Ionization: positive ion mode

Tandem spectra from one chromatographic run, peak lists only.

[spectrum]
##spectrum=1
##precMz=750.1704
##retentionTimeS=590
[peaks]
148.088: 14.5
158.093: 19.0
175.131: 14.8
307.215: 10.6
331.134: 11.4
336.731: 14.8
361.140: 9.1
382.843: 11.4
420.089: 10.3
435.287: 12.5
475.809: 10.6
578.574: 9.1
579.357: 9.5
585.439: 12.5
609.449: 11.8
619.394: 13.3
642.919: 11.0
732.736: 9.1
732.888: 10.3
746.158: 12.9
746.587: 11.8
746.864: 12.5
747.340: 14.5
747.521: 9.5
747.625: 10.6
747.711: 10.6
748.561: 15.2
750.170: 100.0

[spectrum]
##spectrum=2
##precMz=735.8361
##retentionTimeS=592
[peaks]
81.071: 6.4
101.090: 5.9
124.045: 5.7
137.104: 5.7
181.092: 5.9
271.849: 5.9
273.180: 5.7
277.179: 7.3
302.210: 8.2
340.230: 6.4
352.909: 7.1
370.197: 5.9
375.253: 5.9
397.049: 5.9
451.981: 7.7
469.323: 6.6
488.010: 8.4
522.859: 6.8
687.737: 5.9
696.949: 6.2
708.202: 6.4
712.714: 6.8
720.157: 5.9
733.442: 7.7
733.962: 5.9
734.011: 7.1
734.197: 13.9
735.832: 100.0

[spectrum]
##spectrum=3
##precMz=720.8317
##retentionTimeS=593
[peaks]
159.136: 68.0
175.134: 96.0
213.121: 50.0
215.150: 82.0
217.077: 80.0
243.162: 58.0
248.876: 64.0
264.179: 48.0
269.095: 52.0
297.132: 48.0
318.801: 54.0
398.181: 48.0
401.283: 60.0
496.326: 52.0
524.847: 78.0
555.376: 56.0
621.410: 54.0
663.397: 64.0
706.462: 64.0
707.968: 66.0
717.488: 80.0
717.565: 64.0
717.927: 50.0
718.258: 56.0
718.578: 86.0
718.841: 64.0
719.003: 88.0
719.237: 100.0

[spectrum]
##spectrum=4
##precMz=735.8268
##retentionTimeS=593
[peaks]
101.069: 47.1
159.101: 68.6
186.975: 49.0
197.121: 68.6
215.146: 45.1
267.179: 60.8
281.106: 49.0
291.221: 43.1
305.878: 100.0
360.249: 62.7
383.260: 47.1
397.153: 49.0
411.287: 68.6
423.232: 45.1
427.364: 54.9
443.226: 49.0
487.318: 60.8
525.853: 52.9
621.044: 64.7
691.248: 78.4
695.732: 68.6
702.149: 49.0
717.810: 66.7
732.948: 58.8
733.007: 45.1
733.513: 54.9
733.853: 84.3

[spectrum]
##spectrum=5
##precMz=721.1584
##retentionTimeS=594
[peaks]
101.097: 8.0
173.076: 4.4
186.122: 6.0
206.135: 6.3
214.134: 4.6
215.025: 4.4
230.156: 6.1
243.151: 6.3
244.166: 4.9
247.834: 6.5
273.184: 9.4
296.994: 6.0
298.872: 5.5
389.250: 4.8
431.292: 6.3
459.334: 4.8
492.658: 4.4
532.343: 4.4
564.402: 5.5
632.932: 4.6
653.474: 5.1
685.437: 5.6
697.494: 4.4
717.236: 5.5
719.224: 4.9
719.404: 6.1
719.506: 10.4
721.162: 100.0

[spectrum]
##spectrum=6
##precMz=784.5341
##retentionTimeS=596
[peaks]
81.033: 8.7
99.079: 8.7
169.119: 9.0
173.077: 18.0
286.857: 12.3
291.072: 10.7
294.205: 10.0
306.210: 9.7
311.301: 8.7
359.840: 10.0
415.251: 11.7
511.333: 10.3
547.353: 9.3
588.920: 9.0
617.764: 10.0
647.768: 10.0
673.708: 9.7
737.484: 9.7
758.009: 9.0
763.796: 10.3
782.041: 14.3
782.247: 9.3
782.283: 11.0
782.580: 9.7
782.755: 10.7
782.790: 11.0
782.868: 13.7
784.536: 100.0

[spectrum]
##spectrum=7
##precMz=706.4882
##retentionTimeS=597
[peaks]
108.085: 12.2
115.074: 13.3
175.130: 20.9
176.140: 12.9
243.123: 14.1
275.969: 15.6
307.704: 26.6
336.725: 15.6
351.248: 14.4
358.225: 12.2
365.750: 11.4
380.243: 12.2
505.339: 12.5
525.368: 11.4
577.890: 11.4
579.414: 12.5
583.897: 12.5
584.379: 13.3
622.210: 12.2
641.445: 13.3
670.931: 12.9
679.464: 11.4
703.023: 12.5
703.321: 23.6
703.503: 22.1
704.504: 24.7
706.481: 100.0

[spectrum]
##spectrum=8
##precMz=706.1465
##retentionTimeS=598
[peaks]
81.032: 20.5
99.079: 11.2
117.088: 13.0
137.107: 13.0
166.130: 13.8
175.092: 15.2
175.141: 12.5
178.000: 12.1
179.108: 11.6
190.899: 28.1
249.980: 11.6
296.907: 11.6
307.958: 15.6
321.802: 12.5
329.187: 13.8
333.201: 11.6
350.222: 13.4
479.017: 13.4
517.329: 11.6
536.001: 14.7
643.438: 20.1
663.409: 14.3
682.832: 14.3
698.814: 12.5
701.321: 25.9
703.317: 11.6
704.485: 12.5
706.156: 100.0

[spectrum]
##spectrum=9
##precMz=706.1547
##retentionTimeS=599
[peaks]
108.086: 7.2
137.108: 10.7
157.102: 9.2
190.901: 7.2
195.149: 10.5
196.138: 6.4
224.169: 6.8
235.159: 7.6
247.829: 7.0
273.191: 10.0
305.862: 6.6
322.218: 7.4
331.239: 7.6
369.081: 6.2
384.224: 6.4
412.297: 11.1
438.786: 12.9
487.231: 6.6
533.925: 6.6
601.413: 6.2
612.937: 6.2
642.126: 6.4
648.784: 6.6
679.465: 6.1
703.499: 6.6
704.018: 7.2
704.486: 18.6
706.150: 100.0

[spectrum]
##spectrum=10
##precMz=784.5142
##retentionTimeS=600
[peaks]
213.113: 22.5
283.142: 24.3
298.173: 36.9
336.723: 20.7
392.863: 25.2
400.240: 33.3
438.239: 28.8
438.879: 26.1
451.232: 21.6
462.425: 24.3
466.318: 28.8
511.341: 22.5
517.440: 21.6
613.442: 21.6
632.416: 21.6
706.411: 26.1
725.793: 25.2
743.520: 23.4
765.536: 31.5
772.977: 22.5
780.853: 22.5
781.765: 29.7
781.806: 37.8
782.027: 31.5
782.286: 100.0
782.523: 55.0
782.794: 28.8
782.861: 46.9

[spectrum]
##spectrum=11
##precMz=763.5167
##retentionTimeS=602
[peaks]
99.056: 10.0
101.070: 100.0
160.037: 9.3
247.821: 9.7
248.157: 11.8
262.137: 12.5
264.161: 13.8
305.868: 9.3
380.234: 10.4
435.950: 10.0
453.054: 9.7
531.378: 18.3
554.375: 14.5
563.379: 12.1
597.302: 13.1
650.443: 10.0
662.227: 10.4
686.129: 11.8
687.148: 13.8
698.986: 11.4
700.036: 13.5
706.101: 10.7
706.152: 25.3
706.480: 24.2
734.325: 12.5
759.839: 21.1
760.045: 13.5
761.637: 17.0

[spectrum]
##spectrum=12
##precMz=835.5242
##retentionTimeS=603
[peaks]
100.088: 5.2
104.999: 7.3
123.041: 5.8
173.079: 100.0
195.805: 6.5
302.211: 8.4
319.168: 5.2
337.248: 5.2
355.087: 5.2
498.822: 6.0
503.311: 5.4
503.827: 6.7
532.008: 6.0
532.345: 5.2
553.146: 8.2
593.286: 5.6
622.904: 5.2
685.443: 7.1
778.180: 5.2
784.192: 5.2
784.862: 5.2
785.186: 5.6
796.876: 5.2
827.070: 6.5
832.933: 14.9
833.081: 6.3
833.563: 27.6
833.895: 12.5
